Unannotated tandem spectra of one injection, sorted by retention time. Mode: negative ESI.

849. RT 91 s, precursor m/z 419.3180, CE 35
> 70 %: m/z 89.0238 357.2812
30–70 %: m/z 147.9577 375.2734

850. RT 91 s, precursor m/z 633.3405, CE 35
> 70 %: m/z 190.1381 230.0380 352.3670 535.2991

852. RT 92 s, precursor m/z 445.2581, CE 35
> 70 %: m/z 112.9850
30–70 %: m/z 68.9952
≤ 10 %: m/z 173.4028

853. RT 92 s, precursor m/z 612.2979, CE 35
> 70 %: m/z 112.9849
10–30 %: m/z 78.0607 160.1333 162.1343 197.8455 208.9844 369.1141 396.4099 409.3947 410.3979

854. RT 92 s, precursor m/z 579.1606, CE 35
> 70 %: m/z 112.9848
30–70 %: m/z 138.0058 167.1281 264.0830 305.1906 349.7697 425.2465
10–30 %: m/z 91.0055 186.0009

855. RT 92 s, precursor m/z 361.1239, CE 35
> 70 %: m/z 61.9878
≤ 10 %: m/z 63.0394 118.0895 186.7785 209.9163 233.8748 358.2132

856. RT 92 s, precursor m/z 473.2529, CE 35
> 70 %: m/z 112.9849
30–70 %: m/z 68.9952
≤ 10 %: m/z 84.9105 315.6951

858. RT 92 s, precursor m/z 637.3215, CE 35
> 70 %: m/z 112.9849
30–70 %: m/z 583.3804
10–30 %: m/z 174.0024 263.8548 338.7422 374.9018 570.8806 619.9655 623.6814

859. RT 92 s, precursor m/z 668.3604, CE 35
> 70 %: m/z 112.9852
30–70 %: m/z 88.1140 136.8761 246.2572 271.1910 316.9834 341.1313 448.7147

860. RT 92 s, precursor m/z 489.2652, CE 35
> 70 %: m/z 112.9849
30–70 %: m/z 68.9952
≤ 10 %: m/z 84.9297 154.9494 180.0826 212.8857 323.6630 468.3551

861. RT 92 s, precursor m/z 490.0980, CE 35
> 70 %: m/z 112.9849
10–30 %: m/z 68.9953
≤ 10 %: m/z 113.9884 122.0868 140.0657 311.7262

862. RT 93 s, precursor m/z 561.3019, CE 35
> 70 %: m/z 112.9850
10–30 %: m/z 86.9364 88.8770 145.1752 173.0956 185.8009 195.0252 266.1426 288.0777 452.7110 538.2520

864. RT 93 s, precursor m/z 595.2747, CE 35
> 70 %: m/z 112.9849
30–70 %: m/z 88.0516 228.2039 272.2964 346.6748 473.9571

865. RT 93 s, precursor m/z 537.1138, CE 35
> 70 %: m/z 112.9849
30–70 %: m/z 115.9685 116.1533 332.2792 343.8028 412.1638

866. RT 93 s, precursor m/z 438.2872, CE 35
> 70 %: m/z 99.0773 136.0224 175.2166 199.7675 232.8270 250.1836

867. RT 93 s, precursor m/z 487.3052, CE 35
> 70 %: m/z 112.9848
30–70 %: m/z 68.9952
10–30 %: m/z 151.0880 311.3752 468.1127

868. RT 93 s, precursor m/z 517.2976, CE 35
> 70 %: m/z 112.9849
≤ 10 %: m/z 79.9336 104.9564 109.0806 119.0057 167.1923 398.8837

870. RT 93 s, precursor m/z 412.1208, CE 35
> 70 %: m/z 112.9849
30–70 %: m/z 68.9952
≤ 10 %: m/z 68.8781 77.9404 113.9883 288.3219

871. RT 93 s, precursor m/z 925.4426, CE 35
> 70 %: m/z 925.4423
10–30 %: m/z 110.9224 174.9089 192.8663 193.0327 677.9207
≤ 10 %: m/z 110.0243

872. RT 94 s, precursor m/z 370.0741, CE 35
> 70 %: m/z 112.9849
30–70 %: m/z 68.9952
≤ 10 %: m/z 223.8066 298.2333

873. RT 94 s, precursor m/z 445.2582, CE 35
> 70 %: m/z 112.9850
30–70 %: m/z 68.9953
≤ 10 %: m/z 67.0662 113.9884 114.9892 200.7912 226.0780

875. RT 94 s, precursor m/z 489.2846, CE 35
> 70 %: m/z 112.9849
10–30 %: m/z 68.9952
≤ 10 %: m/z 174.8847 224.7707 269.8048 465.9118

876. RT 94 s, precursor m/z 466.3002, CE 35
> 70 %: m/z 67.0573 81.0764 104.9532 115.0925 223.7758 324.0634 342.0693 354.9381

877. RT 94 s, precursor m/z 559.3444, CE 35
> 70 %: m/z 112.9849
10–30 %: m/z 127.0611 143.8345 157.8733 223.1483 335.7076 386.9644
≤ 10 %: m/z 109.0316 162.9957 271.0425 317.0502 333.3156 354.1505 360.1115

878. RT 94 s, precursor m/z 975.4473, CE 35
> 70 %: m/z 906.9698
30–70 %: m/z 150.1041 271.7694 362.3071 363.7824 531.5226
10–30 %: m/z 100.9203

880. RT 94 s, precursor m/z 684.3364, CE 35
> 70 %: m/z 112.9848
10–30 %: m/z 178.8354 205.8226 228.2424 339.0863 352.1151 354.9901 445.8615 526.2009 641.8614 661.4183

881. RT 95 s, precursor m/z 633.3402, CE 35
> 70 %: m/z 111.1109 125.9200 154.8397 210.1858

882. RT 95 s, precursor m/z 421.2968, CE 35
> 70 %: m/z 89.0238
10–30 %: m/z 112.9850 266.9849 316.9817
≤ 10 %: m/z 74.0912 147.1212 281.9092

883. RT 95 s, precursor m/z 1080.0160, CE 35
> 70 %: m/z 265.9328 266.7824 284.7909 367.1667 497.2814 534.5054 720.8118 731.3264 826.2885 897.0873 1033.5360
30–70 %: m/z 174.0555 177.8854

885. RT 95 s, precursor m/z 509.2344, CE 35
> 70 %: m/z 112.9849 509.2333
30–70 %: m/z 99.1271 113.0142 122.9746 150.9680 170.9570 274.7938

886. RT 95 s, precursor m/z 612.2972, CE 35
> 70 %: m/z 112.9850
≤ 10 %: m/z 84.0320 111.1072 142.9249 273.0440 309.1486 337.2668 513.2679 534.2429 601.8727

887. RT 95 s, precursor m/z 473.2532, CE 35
> 70 %: m/z 112.9849
30–70 %: m/z 68.9952
≤ 10 %: m/z 116.8510 372.6665 464.1798

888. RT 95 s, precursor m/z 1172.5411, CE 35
> 70 %: m/z 567.1434 792.8691 1126.0748
30–70 %: m/z 144.8098 281.7599 288.3213 315.2220 427.8618 957.7174

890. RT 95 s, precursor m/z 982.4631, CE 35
> 70 %: m/z 313.2484 759.9317 913.9732
30–70 %: m/z 100.9611 125.8591 126.8581 127.0503 132.0438 176.0812 177.0144 191.7728 213.7498

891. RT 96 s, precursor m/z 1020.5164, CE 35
> 70 %: m/z 1020.5121
30–70 %: m/z 101.8983 120.0287 139.1076 140.9546 197.2340 247.8798 401.7354 747.5773 759.2842

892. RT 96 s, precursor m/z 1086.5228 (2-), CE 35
> 70 %: m/z 173.4104
30–70 %: m/z 173.4008
10–30 %: m/z 272.6641 349.3250 445.6695 451.9120 951.0518 1040.0312 1040.5082
≤ 10 %: m/z 365.7679 456.6826 604.9195 719.5393 770.8613

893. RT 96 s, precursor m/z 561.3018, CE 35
> 70 %: m/z 112.9850
30–70 %: m/z 115.0757
10–30 %: m/z 86.0493 106.1199 190.8967 222.1884 249.7242 356.3505 553.4092
≤ 10 %: m/z 348.3795

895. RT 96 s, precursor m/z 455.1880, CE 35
> 70 %: m/z 112.9850
30–70 %: m/z 68.9953 391.2328
10–30 %: m/z 77.0829 80.9507 98.9780 137.1667 269.3317 304.1141 371.9875 409.2446

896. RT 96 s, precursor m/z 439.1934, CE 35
> 70 %: m/z 112.9849
30–70 %: m/z 72.0231 213.8118 395.0453 421.3605 439.1967

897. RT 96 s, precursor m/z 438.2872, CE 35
> 70 %: m/z 112.9851
30–70 %: m/z 113.0276 173.8830 175.9898 186.0925 186.2112 255.9928 284.2670 399.7349

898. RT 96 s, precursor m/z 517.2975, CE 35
> 70 %: m/z 112.9849
10–30 %: m/z 113.9883 185.0807 412.7392
≤ 10 %: m/z 179.0912 247.0582 257.1447 374.1630

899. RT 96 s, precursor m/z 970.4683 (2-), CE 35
> 70 %: m/z 924.4485
30–70 %: m/z 173.4010 173.4108 894.4496
10–30 %: m/z 190.8605 344.3152 408.5647 553.2267 646.4534 880.4307 900.9385 948.2446 1381.6127 1881.3385

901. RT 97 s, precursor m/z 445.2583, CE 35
> 70 %: m/z 112.9849
30–70 %: m/z 68.9952
≤ 10 %: m/z 173.4104

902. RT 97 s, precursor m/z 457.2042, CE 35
> 70 %: m/z 112.9849
30–70 %: m/z 68.9953 411.1986
10–30 %: m/z 91.0716 103.1188 119.8861 166.8992 228.0325 243.2376 250.8321 269.8247 278.2731

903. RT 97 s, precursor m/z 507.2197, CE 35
> 70 %: m/z 175.0966
≤ 10 %: m/z 87.1075 112.9850 208.9369 223.1589 299.6997

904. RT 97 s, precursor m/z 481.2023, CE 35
> 70 %: m/z 112.9851
30–70 %: m/z 68.9953 86.9780 94.0823 96.9964 470.1097

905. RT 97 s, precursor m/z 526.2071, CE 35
> 70 %: m/z 460.2185 490.2296
30–70 %: m/z 112.9850 240.1344
10–30 %: m/z 72.0165 112.9811 222.1236 358.8745 409.9479 480.2194 480.2563 526.2037
≤ 10 %: m/z 109.9016 109.9916

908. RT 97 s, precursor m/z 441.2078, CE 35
> 70 %: m/z 112.9849
10–30 %: m/z 68.9952 195.8352 441.2098
≤ 10 %: m/z 148.1305 190.0059 194.1885

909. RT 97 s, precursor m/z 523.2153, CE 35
> 70 %: m/z 112.9850
30–70 %: m/z 189.1122
10–30 %: m/z 84.9534 250.8125 257.0046 341.6600

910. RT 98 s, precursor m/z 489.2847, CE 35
> 70 %: m/z 112.9850
30–70 %: m/z 68.9952 157.0862
10–30 %: m/z 453.2090 453.2441
≤ 10 %: m/z 113.0969 168.8683 189.1136 194.8995 229.7990 267.7825 291.9071 354.8809 435.2953

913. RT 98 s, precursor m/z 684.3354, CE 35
> 70 %: m/z 112.9848
10–30 %: m/z 142.8227 225.0807 240.9025 253.0340 263.8599 267.1835 353.0584 506.3213 533.3376 592.6022 638.2830 638.3309 648.3380

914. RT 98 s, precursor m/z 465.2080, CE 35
> 70 %: m/z 89.0238
30–70 %: m/z 72.9927 112.9848 137.0238 153.0660 209.7938 369.7973 437.2139 465.2086

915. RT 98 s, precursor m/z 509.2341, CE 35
> 70 %: m/z 463.2289
30–70 %: m/z 112.9850 175.0967 509.2344
10–30 %: m/z 113.0713 121.0711 137.0240 153.0662 168.9885 265.1658 272.9910 400.9445

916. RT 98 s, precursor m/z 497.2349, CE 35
> 70 %: m/z 451.2300
30–70 %: m/z 112.9851
10–30 %: m/z 106.1187 137.0238 165.0677 172.1093 284.9181 327.1647 407.2038 453.2067 497.2361

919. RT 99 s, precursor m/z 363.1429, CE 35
> 70 %: m/z 168.9886 318.9781
30–70 %: m/z 118.9920
≤ 10 %: m/z 61.9879 195.1121 236.2749 279.1447 297.1556 327.1654

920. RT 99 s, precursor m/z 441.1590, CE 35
> 70 %: m/z 112.9849
30–70 %: m/z 68.9952
10–30 %: m/z 395.2035
≤ 10 %: m/z 124.8946 127.1334 153.0658 271.1393 351.1440 361.6532

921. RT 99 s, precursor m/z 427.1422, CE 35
> 70 %: m/z 112.9849
30–70 %: m/z 68.9952 381.1918
10–30 %: m/z 68.0589 86.0243 104.1416 124.1454 130.9409 139.0505 149.1560 336.9525 355.4210

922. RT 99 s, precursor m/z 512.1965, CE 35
> 70 %: m/z 112.9849 466.2441
10–30 %: m/z 153.0659 184.1082 198.2240 313.3409 327.2160 466.1650

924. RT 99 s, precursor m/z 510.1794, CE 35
> 70 %: m/z 112.9849
30–70 %: m/z 464.2267
10–30 %: m/z 223.0711 474.1577

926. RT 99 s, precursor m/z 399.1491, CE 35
> 70 %: m/z 112.9850
30–70 %: m/z 68.9953 353.1812
10–30 %: m/z 73.8763 95.0421 153.0662 252.8599 253.7168 311.9113

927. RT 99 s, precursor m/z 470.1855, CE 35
> 70 %: m/z 112.9849 424.2183
30–70 %: m/z 68.9953 137.0237 153.0663
10–30 %: m/z 171.1024 226.1550 236.1477

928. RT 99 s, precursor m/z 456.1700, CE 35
> 70 %: m/z 112.9850 410.2029
30–70 %: m/z 68.9952 410.2397
10–30 %: m/z 153.0661 224.1022 246.0255 341.3915 351.3793 362.1485 396.1533

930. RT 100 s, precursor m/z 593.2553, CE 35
> 70 %: m/z 518.2422 548.2518
10–30 %: m/z 100.9326 240.1344 248.8865 262.1438 297.1547 318.9780 395.2695 504.2561 518.4415 548.2910 561.9419 587.3352

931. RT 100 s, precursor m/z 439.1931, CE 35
> 70 %: m/z 112.9849
30–70 %: m/z 393.1877
10–30 %: m/z 68.9954 101.0389 101.1035 105.0988 113.1182 123.9021 124.0071 221.1538 281.8567 293.1739 349.1793 439.1955

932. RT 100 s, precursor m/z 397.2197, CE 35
> 70 %: m/z 112.9849
30–70 %: m/z 68.9952 303.9860 353.1819
10–30 %: m/z 231.1356 232.2059 353.2033

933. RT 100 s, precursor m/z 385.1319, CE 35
> 70 %: m/z 112.9849 339.1662
30–70 %: m/z 68.9953 304.9939
10–30 %: m/z 89.0242 127.0508 246.2475 262.7625

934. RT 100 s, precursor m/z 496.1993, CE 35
> 70 %: m/z 112.9849
30–70 %: m/z 147.0441 153.0662 164.0710 311.2211 450.2335
10–30 %: m/z 85.0471 89.0782 116.0470 146.0220 219.8941 236.1029 276.8826 421.1982

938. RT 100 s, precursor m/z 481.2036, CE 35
> 70 %: m/z 435.2344
30–70 %: m/z 112.9852 127.0505 151.0251 435.2037 437.2499 481.2050
10–30 %: m/z 68.9954 78.9477 98.9114 174.1767 201.0327 205.0992 459.5125

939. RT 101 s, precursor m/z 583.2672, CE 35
> 70 %: m/z 517.2405 537.2796
30–70 %: m/z 112.9850 297.1553 368.9762 493.2398 537.2031 547.2529
10–30 %: m/z 84.8944 141.8990 184.1691 214.2509 316.9828 545.4918

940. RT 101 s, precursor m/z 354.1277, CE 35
> 70 %: m/z 112.9849
30–70 %: m/z 68.9952
10–30 %: m/z 125.0965 169.0858 249.9825 316.1515
≤ 10 %: m/z 152.0303 184.1084 264.1939 264.2098 307.9404

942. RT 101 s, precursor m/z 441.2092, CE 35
> 70 %: m/z 112.9849 395.2042
10–30 %: m/z 68.9953 174.9454 181.0606 195.0983 248.2217 276.2764 282.7322 350.3252 441.2102

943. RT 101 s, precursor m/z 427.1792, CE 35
> 70 %: m/z 112.9850 381.2133
30–70 %: m/z 68.9951 87.9113 90.9800 99.0467 127.0505 262.9799 296.3495 297.1559 328.7882 353.1828
10–30 %: m/z 66.0940 277.9770

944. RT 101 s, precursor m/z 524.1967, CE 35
> 70 %: m/z 112.9850 393.9798
30–70 %: m/z 79.0468 153.8174 406.9454 439.0969 462.6900 469.1240

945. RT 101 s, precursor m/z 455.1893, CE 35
> 70 %: m/z 409.2188
30–70 %: m/z 112.9848
10–30 %: m/z 73.8816 169.0971 221.8434 281.2096 329.3201 391.2326 400.4148 415.3714 450.5247

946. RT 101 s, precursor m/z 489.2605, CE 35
> 70 %: m/z 112.9851 453.2455
30–70 %: m/z 100.9332 134.8495 146.1131 157.0862 175.0972 189.1128 258.7815 314.2585 399.1978 453.2110 453.2798
10–30 %: m/z 262.2788

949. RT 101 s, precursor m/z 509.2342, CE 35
> 70 %: m/z 368.9750 463.2298 463.2664
10–30 %: m/z 112.9849 135.9093 168.9889 172.1858 210.2517 246.1865 388.0370 418.9706 441.2763 441.5305 452.1746

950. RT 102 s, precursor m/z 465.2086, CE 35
> 70 %: m/z 419.2023 465.2088
30–70 %: m/z 107.0432 111.8504 141.9128 164.9516 196.0719 269.1259 270.9229 301.1294 444.5072

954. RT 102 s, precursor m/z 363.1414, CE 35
> 70 %: m/z 168.9885 318.9783
30–70 %: m/z 61.9879
10–30 %: m/z 118.9919 297.1549 327.1659
≤ 10 %: m/z 74.0744 89.1202 93.0840 109.1488 299.1710 309.1557 327.2003 359.2962

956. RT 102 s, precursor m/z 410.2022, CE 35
> 70 %: m/z 364.1980 382.2086 410.2039
30–70 %: m/z 84.0086 153.0659 169.0973 297.1542 301.3668 382.1755
10–30 %: m/z 67.9662 127.0501 139.0062 169.8895 180.0563

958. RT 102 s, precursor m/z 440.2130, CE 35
> 70 %: m/z 394.2081
10–30 %: m/z 73.9583 92.9510 112.9853 129.1029 196.1077 240.1338 242.1500 394.2433

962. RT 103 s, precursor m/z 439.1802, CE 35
> 70 %: m/z 112.9852 393.1816
30–70 %: m/z 70.8811 98.0400 119.9610 130.0630 182.1021 252.7358 269.1602 294.7459

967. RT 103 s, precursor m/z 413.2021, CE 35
> 70 %: m/z 168.9885 368.9751
30–70 %: m/z 218.9851
10–30 %: m/z 118.9919 367.1970
≤ 10 %: m/z 68.9953 109.8590 112.9850 150.1804 285.1544 321.7966 367.1590 367.2359 376.9867

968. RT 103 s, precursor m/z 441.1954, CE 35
> 70 %: m/z 112.9850
30–70 %: m/z 75.9515 162.8997 218.0744 310.2001 349.3741 395.2025
10–30 %: m/z 168.0021 192.9782 228.8568 329.9750

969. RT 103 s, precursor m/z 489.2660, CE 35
> 70 %: m/z 112.9849 453.2458
30–70 %: m/z 69.9451 100.9331 147.8115 176.1980 257.2499 383.1925 401.3170 453.2810
10–30 %: m/z 78.8747 111.0267 219.2619

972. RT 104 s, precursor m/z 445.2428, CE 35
> 70 %: m/z 399.2378
30–70 %: m/z 112.9849 158.9747 169.0974 380.9756 399.2048
10–30 %: m/z 81.0493 100.9331 114.8886 155.0825 309.1505 339.1654 399.2760 414.3633

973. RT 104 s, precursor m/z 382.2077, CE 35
> 70 %: m/z 337.1867
30–70 %: m/z 121.0288 277.1432 302.9966
10–30 %: m/z 118.0394 153.0661 183.1024 197.0690 226.1540 249.7302 291.7820 308.3752 362.1057

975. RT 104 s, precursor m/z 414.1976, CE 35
> 70 %: m/z 368.1927 368.2289
10–30 %: m/z 113.0712 168.9884 172.1082 184.1083 212.1391 214.1543
≤ 10 %: m/z 155.0814 198.1240 200.1023 270.9805 338.1802 350.1815

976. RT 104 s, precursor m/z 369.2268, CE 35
> 70 %: m/z 323.1712 369.2267
30–70 %: m/z 168.9886
10–30 %: m/z 157.0977 211.1069 218.9861 225.1350 244.7544 255.2066 323.2065

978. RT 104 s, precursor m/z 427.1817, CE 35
> 70 %: m/z 381.2133
10–30 %: m/z 83.9140 112.9852 113.0715 203.1383 225.1234 240.1694 353.2186

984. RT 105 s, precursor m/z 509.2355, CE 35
> 70 %: m/z 463.2661
30–70 %: m/z 265.1465
10–30 %: m/z 112.9849 158.9749 266.1504 297.1511 403.1595 433.2274 463.2308
≤ 10 %: m/z 69.9996 115.9112 163.1234 234.1083 403.1922

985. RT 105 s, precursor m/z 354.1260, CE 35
> 70 %: m/z 112.9850
30–70 %: m/z 68.9951 84.0086 84.9514 113.0352 189.2361 249.9828 336.2218

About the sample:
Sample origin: Homo sapiens
Instrument: Obitrap ID-X Tribrid
Method: HILIC, negative ESI, metabolomics
Time: 2-10 days (fresh, pre-placement)
Decomposition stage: Fresh
Clinical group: deceased body donor
Material: tibial bone
Study: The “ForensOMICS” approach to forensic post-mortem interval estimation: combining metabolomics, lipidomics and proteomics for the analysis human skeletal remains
